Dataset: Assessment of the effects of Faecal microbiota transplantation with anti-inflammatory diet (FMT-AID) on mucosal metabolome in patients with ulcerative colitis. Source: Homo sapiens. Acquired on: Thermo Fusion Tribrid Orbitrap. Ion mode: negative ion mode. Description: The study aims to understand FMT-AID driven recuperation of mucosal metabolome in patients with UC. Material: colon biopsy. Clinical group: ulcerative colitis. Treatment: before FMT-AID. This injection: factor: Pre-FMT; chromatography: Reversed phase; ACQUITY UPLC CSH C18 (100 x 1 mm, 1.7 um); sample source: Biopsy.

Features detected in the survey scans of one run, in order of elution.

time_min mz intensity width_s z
8.81 119.9468 1.5e4 52 -
8.81 289.1559 1.1e4 7 -
8.81 145.9416 8.7e3 62 -
8.81 195.0299 7.6e3 18 -
8.81 130.9604 6.8e3 18 -
8.84 232.5611 3.3e4 114 -
8.84 265.1083 2.2e4 9 -
8.84 174.0020 1.6e4 57 -
8.84 223.0967 1.4e4 27 -
8.84 257.1661 1.0e4 9 -
8.84 255.1240 1.0e4 32 -
8.84 240.9289 7.8e3 14 -
8.84 299.0530 7.7e3 7 -
8.84 104.9288 6.6e3 16 -
8.87 387.2390 3.0e4 9 -
8.87 258.9160 2.8e4 87 -
8.87 213.1133 2.6e4 18 -
8.87 271.1090 2.3e4 7 -
8.87 129.9362 2.0e4 89 -
8.87 104.9537 2.0e4 59 -
8.87 160.9766 1.2e4 201 -
8.87 357.1669 1.1e4 9 -
8.87 246.5768 1.0e4 14 -
8.87 68.9955 9.9e3 91 -
8.87 286.9699 9.1e3 53 -
8.87 225.0171 7.6e3 52 -
8.87 283.1189 7.5e3 11 -
8.87 188.9331 6.9e3 27 -
8.90 192.9288 1.1e5 89 -
8.90 294.9860 9.9e4 12 -
8.90 248.9804 9.2e4 12 -
8.90 129.9756 7.9e4 55 -
8.90 514.8935 2.9e4 44 -
8.90 322.8869 1.9e4 73 -
8.90 213.0153 1.7e4 59 -
8.90 409.2236 1.6e4 14 -
8.90 112.9990 1.5e4 18 -
8.90 390.8745 1.5e4 48 -
8.90 259.9338 1.2e4 48 -
8.90 125.0355 1.1e4 425 -
8.90 582.8811 1.1e4 39 -
8.90 102.9486 9.7e3 41 -
8.90 403.1976 9.3e3 7 -
8.90 328.8897 8.9e3 44 -
8.90 130.9835 8.2e3 32 -
8.90 420.9069 7.6e3 30 -
8.90 176.9520 7.6e3 43 -
8.90 327.9213 7.5e3 23 -
8.90 269.2124 6.3e3 12 -
8.93 576.8642 1.2e4 44 -
8.93 240.0807 1.1e4 103 -
8.93 343.2127 9.7e3 20 -
8.93 196.9219 8.4e3 27 -
8.93 109.0293 7.0e3 30 -
8.96 329.1907 6.4e4 7 -
8.96 223.0977 6.0e4 11 -
8.96 385.1870 4.2e4 7 -
8.96 406.2449 2.7e4 7 -
8.96 339.1815 2.7e4 7 -
8.96 316.2131 2.6e4 11 -
8.96 257.0491 2.4e4 62 -
8.96 411.2389 2.3e4 11 -
8.96 302.1976 1.8e4 9 -
8.96 262.9119 1.7e4 80 -
8.96 232.9148 1.7e4 62 -
8.96 225.1133 1.5e4 60 -
8.96 435.1996 1.4e4 14 -
8.96 257.1396 1.3e4 44 -
8.96 472.2374 1.3e4 16 -
8.96 112.9725 1.1e4 37 -
8.96 116.9147 7.9e3 14 -
8.99 159.1026 9.2e4 9 -
8.99 154.9904 6.1e4 7 -
8.99 470.2220 5.4e4 12 -
8.99 146.9385 4.2e4 103 -
8.99 240.0515 2.9e4 14 -
8.99 413.2183 1.9e4 12 -
8.99 183.1026 1.9e4 9 -
8.99 102.9333 1.9e4 82 -
8.99 365.1970 1.6e4 18 -
8.99 153.0192 1.4e4 381 -
8.99 114.0559 9.2e3 181 -
9.02 146.9232 5.9e4 114 -
9.02 828.4520 2.8e4 7 -
9.02 166.0509 2.4e4 20 -
9.02 196.0108 1.6e4 100 -
9.02 209.1183 1.1e4 9 -
9.02 245.0491 9.5e3 23 -
9.02 297.2437 9.5e3 25 -
9.02 398.8868 8.9e3 36 -
9.05 272.1869 1.0e5 7 -
9.05 483.2350 9.6e4 7 -
9.05 395.1826 6.8e4 7 -
9.05 353.1608 6.7e4 7 -
9.05 253.1083 5.9e4 9 -
9.05 209.0820 3.7e4 9 -
9.05 287.1502 2.4e4 11 -
9.05 396.8912 2.2e4 52 -
9.05 458.8617 1.1e4 55 -
9.05 408.2161 8.6e3 16 -
